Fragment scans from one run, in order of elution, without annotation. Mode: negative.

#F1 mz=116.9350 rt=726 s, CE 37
           m/z  интенсивность
       52.0363              4
       73.0298             34
      116.9352            100

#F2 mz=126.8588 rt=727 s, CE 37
           m/z  интенсивность
      126.9054            100

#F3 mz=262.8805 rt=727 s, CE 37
           m/z  интенсивность
       51.4262              7
       57.3336              7
       60.8259              7
       62.3881              9
       62.4701              8
       62.7786              7
       66.3144              7
       66.4313              7
       70.8013              9
       77.6551              7
       81.4863              7
       97.6240              7
       98.5825              9
      101.9140              7
      126.9055            100
      194.8927             15

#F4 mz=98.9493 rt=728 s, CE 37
           m/z  интенсивность
       82.9545              5
       98.9494            100

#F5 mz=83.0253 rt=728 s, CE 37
           m/z  интенсивность
       73.0095              5
       83.0254            100

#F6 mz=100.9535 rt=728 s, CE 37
           m/z  интенсивность
       84.9516            100

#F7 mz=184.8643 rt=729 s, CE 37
           m/z  интенсивность
      126.9055            100
      184.8646             38

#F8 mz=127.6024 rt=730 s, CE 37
           m/z  интенсивность
       50.0597             90
       59.0676             93
      101.1371            100

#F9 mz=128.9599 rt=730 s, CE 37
           m/z  интенсивность
       51.4234             92
       77.8175            100

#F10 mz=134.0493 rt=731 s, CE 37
           m/z  интенсивность
       51.5900              5
       52.5272              5
       58.9176              5
       91.7694              6
       97.3165              5
      107.0368             39
      134.0479            100

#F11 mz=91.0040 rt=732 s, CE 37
           m/z  интенсивность
       56.2350             51
       68.8609             43
       71.9736            100
       71.9771             75

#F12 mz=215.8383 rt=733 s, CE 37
           m/z  интенсивность
       66.0029              1
      126.9054             48
      166.9067              1
      215.8384            100

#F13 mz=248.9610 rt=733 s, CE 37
           m/z  интенсивность
       98.9494            100
      112.9862              5
      126.9055             11

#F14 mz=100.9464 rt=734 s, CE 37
           m/z  интенсивность
       84.9514              4
      100.9463            100

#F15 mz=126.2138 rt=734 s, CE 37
           m/z  интенсивность
       71.1022            100
       71.1062             58
       72.8546             25
       91.4763             24
       97.3821             32
      118.0700             29
      126.2139             53

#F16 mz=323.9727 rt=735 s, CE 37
           m/z  интенсивность
      102.0561              3
      126.9054            100
      251.9524              4

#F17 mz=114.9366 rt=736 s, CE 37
           m/z  интенсивность
       54.0106              2
       72.0957              3
       72.0993              3
      114.9366            100

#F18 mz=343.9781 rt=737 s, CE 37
           m/z  интенсивность
       56.0789              6
       65.3213              5
       88.6999              5
       98.9493            100
      104.5374              6
      118.7947              6
      159.3367              6
      165.8174              5
      318.5713              6

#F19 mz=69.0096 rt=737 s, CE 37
           m/z  интенсивность
       64.8397             73
       67.1803             72
       69.0096            100

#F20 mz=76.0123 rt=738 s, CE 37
           m/z  интенсивность
       69.5637             11
       71.9524             28
       76.0124            100

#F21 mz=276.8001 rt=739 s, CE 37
           m/z  интенсивность
      126.9055            100
      276.8003             81

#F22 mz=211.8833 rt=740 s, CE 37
           m/z  интенсивность
       60.6148              3
       69.7067              3
       96.5978              3
      124.3577              2
      126.9056            100
      178.2572              3
      211.8847              6

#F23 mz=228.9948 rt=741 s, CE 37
           m/z  интенсивность
       80.0129             76
       85.0298            100

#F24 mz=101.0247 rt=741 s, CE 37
           m/z  интенсивность
       84.9515            100

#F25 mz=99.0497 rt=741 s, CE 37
           m/z  интенсивность
       82.9545            100
       99.0490             21

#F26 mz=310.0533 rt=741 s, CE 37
           m/z  интенсивность
       85.0370             43
      102.0564            100
      126.9052             81
      170.0444             60
      174.0776            100
      295.1963             45
      301.8625             41

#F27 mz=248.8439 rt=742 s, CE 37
           m/z  интенсивность
       98.9493            100
      112.9860              6
      126.9053              9
      248.8439             18

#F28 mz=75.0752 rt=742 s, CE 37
           m/z  интенсивность
       72.9933            100

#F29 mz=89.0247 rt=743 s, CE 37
           m/z  интенсивность
       57.7096             22
       75.5176             23
       83.0093             25
       89.0248            100

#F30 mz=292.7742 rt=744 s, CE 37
           m/z  интенсивность
       50.3896              4
       54.0894              3
       58.4402              4
      125.6714              4
      126.9054            100
      183.7043              4
      290.3801              4
      292.7743             26

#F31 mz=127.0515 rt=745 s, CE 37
           m/z  интенсивность
      126.9054            100
      127.0495              1

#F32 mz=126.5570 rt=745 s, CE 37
           m/z  интенсивность
      126.9054            100
      127.0518              1

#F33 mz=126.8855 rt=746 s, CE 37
           m/z  интенсивность
      126.9054            100
      127.0518              1

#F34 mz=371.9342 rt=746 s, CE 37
           m/z  интенсивность
      126.9054            100

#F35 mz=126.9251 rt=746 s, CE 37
           m/z  интенсивность
      126.9055            100
      127.0481              1

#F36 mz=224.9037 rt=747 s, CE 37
           m/z  интенсивность
       71.0371              7
      126.9055            100
      224.9051              3

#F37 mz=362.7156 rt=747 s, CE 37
           m/z  интенсивность
       93.5693              5
      124.7375              5
      126.9055             68
      174.4475              6
      362.7162            100

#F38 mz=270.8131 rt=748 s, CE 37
           m/z  интенсивность
      126.9055            100

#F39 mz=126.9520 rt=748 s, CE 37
           m/z  интенсивность
      126.9055            100

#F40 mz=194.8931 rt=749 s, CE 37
           m/z  интенсивность
      126.9054            100
      194.8932              4

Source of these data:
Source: Mus musculus
MS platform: Thermo Q Exactive Plus Orbitrap
Treatment: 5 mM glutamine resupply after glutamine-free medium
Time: 60 min after glutamine
Material: primary hepatocytes
Genotype: wild type
Sample: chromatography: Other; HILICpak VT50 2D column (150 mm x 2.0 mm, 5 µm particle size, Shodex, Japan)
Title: GLS2KO vs WT mouse hepatocytes
